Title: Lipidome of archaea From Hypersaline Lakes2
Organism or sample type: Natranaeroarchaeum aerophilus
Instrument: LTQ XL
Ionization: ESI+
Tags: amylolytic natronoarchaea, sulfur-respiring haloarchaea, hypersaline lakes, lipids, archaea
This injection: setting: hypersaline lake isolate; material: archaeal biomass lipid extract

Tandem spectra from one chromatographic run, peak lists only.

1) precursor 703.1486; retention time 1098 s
175.045 23
177.116 25
221.072 21
235.129 21
255.177 12
264.886 22
289.247 21
299.168 23
308.988 25
333.178 100
334.172 12
343.102 11
353.092 19
359.112 19
377.089 52
378.081 14
429.173 11
491.174 12
535.113 44
536.088 23
571.231 16
572.143 12
597.285 11
615.222 40
616.213 13
659.173 31
684.269 14
685.289 18

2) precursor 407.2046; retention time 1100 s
360.177 100
361.195 27
362.209 5
363.189 1
389.200 1
405.344 2

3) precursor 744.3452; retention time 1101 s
177.097 2
221.047 2
265.207 2
309.023 3
313.020 4
353.029 2
357.063 6
358.043 2
360.100 2
396.975 1
406.225 11
407.108 2
441.263 2
503.092 6
504.217 1
507.299 1
639.216 2
683.213 2
708.957 1
724.427 1
725.136 2
727.165 100
728.171 39
729.235 1
742.165 2

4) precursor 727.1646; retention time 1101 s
161.091 8
177.106 33
221.002 37
225.096 8
265.033 36
309.030 31
313.160 57
314.116 18
353.081 38
357.040 76
358.250 13
396.941 24
400.772 8
415.089 9
441.126 13
458.980 8
485.203 10
503.070 100
504.223 15
507.019 12
577.059 8
595.172 11
621.047 14
639.182 34
640.357 16
683.158 34
684.210 23
709.161 12

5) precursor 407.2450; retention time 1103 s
360.152 100
361.198 28
362.206 4
405.096 1

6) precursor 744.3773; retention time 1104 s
177.040 4
221.042 2
264.903 3
309.021 2
313.112 5
353.014 3
356.958 6
360.126 1
396.998 2
406.121 12
407.192 3
441.077 1
444.818 1
503.133 3
639.098 2
683.314 2
708.705 2
724.139 2
725.180 4
727.100 100
728.169 41
729.308 4
742.237 2

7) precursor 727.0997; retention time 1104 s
161.063 10
175.024 10
177.056 39
219.151 10
221.061 36
223.184 9
264.935 42
267.209 11
308.983 47
313.077 64
352.938 34
353.999 13
357.067 100
358.057 9
415.130 9
441.079 29
459.127 9
463.279 13
485.160 17
503.066 93
504.134 17
507.195 21
532.828 11
639.196 48
640.180 13
683.122 39
684.193 19
709.117 19

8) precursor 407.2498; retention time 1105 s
360.097 100
361.228 26
362.253 3
405.197 1

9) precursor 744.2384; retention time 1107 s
177.104 3
221.072 3
265.049 3
309.028 3
311.229 1
313.100 4
353.110 3
356.999 5
360.221 4
361.047 1
384.103 3
397.128 2
406.100 17
407.139 3
441.040 1
489.038 1
503.219 5
639.187 2
683.254 3
708.323 2
724.151 2
724.998 5
727.151 100
728.240 33
735.070 1
742.119 2

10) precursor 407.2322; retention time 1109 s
360.132 100
361.123 26
362.209 3
363.074 1

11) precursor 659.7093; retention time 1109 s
227.166 1
277.030 100
291.086 2
406.189 88
459.143 4
549.348 1
622.977 1
641.068 12
642.192 6
643.167 2
657.299 1

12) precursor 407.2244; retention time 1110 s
360.247 100
361.159 21
362.121 4
